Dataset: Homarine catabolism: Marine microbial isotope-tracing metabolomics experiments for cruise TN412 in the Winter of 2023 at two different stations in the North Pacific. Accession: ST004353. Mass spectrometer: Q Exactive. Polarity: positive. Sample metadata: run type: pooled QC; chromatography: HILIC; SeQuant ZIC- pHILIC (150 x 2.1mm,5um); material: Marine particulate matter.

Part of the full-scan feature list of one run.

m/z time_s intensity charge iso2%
95.050 1001 1.7e5 - -
116.071 1001 6.9e4 - -
133.097 1004 8.7e4 - -
94.547 1004 4.8e4 - -
118.086 1006 3.5e5 - -
272.970 1006 4.4e4 - -
95.050 1007 1.9e5 - -
127.075 1007 3.1e4 - -
83.061 1010 2.6e5 - -
94.546 1010 8.5e4 - -
80.050 1010 7.4e4 - -
124.004 1012 3.1e4 - -
88.076 1013 2.2e5 - -
86.061 1014 9.6e4 - -
112.051 1015 3.0e4 - -
94.546 1016 6.0e4 - -
77.039 1017 5.2e4 - -
88.076 1018 2.1e5 - -
126.041 1018 6.3e4 - -
83.061 1020 3.4e5 1 -
60.058 1023 3.6e4 - -
215.089 1025 5.5e4 - -
92.037 1026 2.4e5 - -
94.546 1027 7.2e4 - -
94.547 1028 4.4e4 - -
143.048 1032 2.6e5 - -
95.050 1032 1.9e5 - -
275.091 1032 2.8e4 - -
60.064 1034 9.4e4 - -
122.007 1036 1.9e5 - -
98.072 1037 2.0e5 - -
60.058 1038 3.4e4 - -
94.546 1042 6.7e4 - -
135.102 1042 4.6e4 - -
104.071 1044 3.5e5 - -
215.089 1045 5.3e4 - -
101.026 1047 1.2e5 - -
238.988 1048 7.6e4 - -
94.546 1048 6.3e4 - -
88.076 1049 2.2e5 - -
94.546 1051 7.5e4 - -
134.999 1052 3.5e4 - -
82.538 1054 2.2e5 - -
101.028 1054 3.2e4 - -
84.056 1058 5.8e4 - -
118.086 1059 3.5e5 - -
75.056 1059 2.4e5 - -
184.029 1059 3.4e4 - -
502.915 1059 2.8e4 - -
62.061 1060 2.5e5 - -
124.004 1061 2.9e4 - -
92.037 1062 2.7e5 - -
118.086 1064 3.5e5 - -
88.076 1064 2.2e5 1 -
222.966 1064 2.9e4 - -
83.061 1065 3.1e5 1 -
72.081 1065 9.0e4 - -
124.038 1065 6.4e4 - -
95.050 1067 1.8e5 - -
119.069 1071 1.5e5 - -
153.091 1071 2.9e4 - -
75.056 1074 2.4e5 - -
242.020 1075 3.8e4 - -
104.071 1076 3.5e5 - -
143.048 1076 2.6e5 - -
94.546 1077 5.9e4 - -
98.097 1078 4.3e4 - -
523.895 1081 3.5e4 - -
282.030 1085 6.1e4 - -
77.039 1087 5.8e4 - -
88.076 1088 2.2e5 - -
83.061 1089 3.0e5 - -
80.050 1089 6.6e4 - -
75.100 1089 3.9e4 - -
88.051 1089 3.2e4 - -
123.007 1089 3.1e4 - -
95.050 1090 2.1e5 - -
84.056 1091 6.7e4 - -
94.546 1091 6.4e4 - -
118.086 1093 3.0e5 - -
437.997 1096 3.1e4 - -
542.940 1097 3.2e4 - -
124.004 1097 3.2e4 - -
95.050 1098 2.0e5 - -
124.087 1098 1.1e5 - -
170.068 1099 3.4e4 - -
94.546 1100 6.8e4 - -
95.050 1101 2.2e5 - -
77.039 1102 5.9e4 - -
88.076 1104 2.3e5 - -
94.546 1107 5.5e4 - -
75.056 1108 2.5e5 - -
139.988 1110 2.8e4 - -
102.022 1111 1.7e5 - -
94.546 1111 6.6e4 - -
257.267 1111 3.5e4 - -
112.051 1112 3.3e4 - -
130.086 1114 4.4e4 - -
502.915 1114 3.2e4 - -
118.086 1115 3.5e5 - -
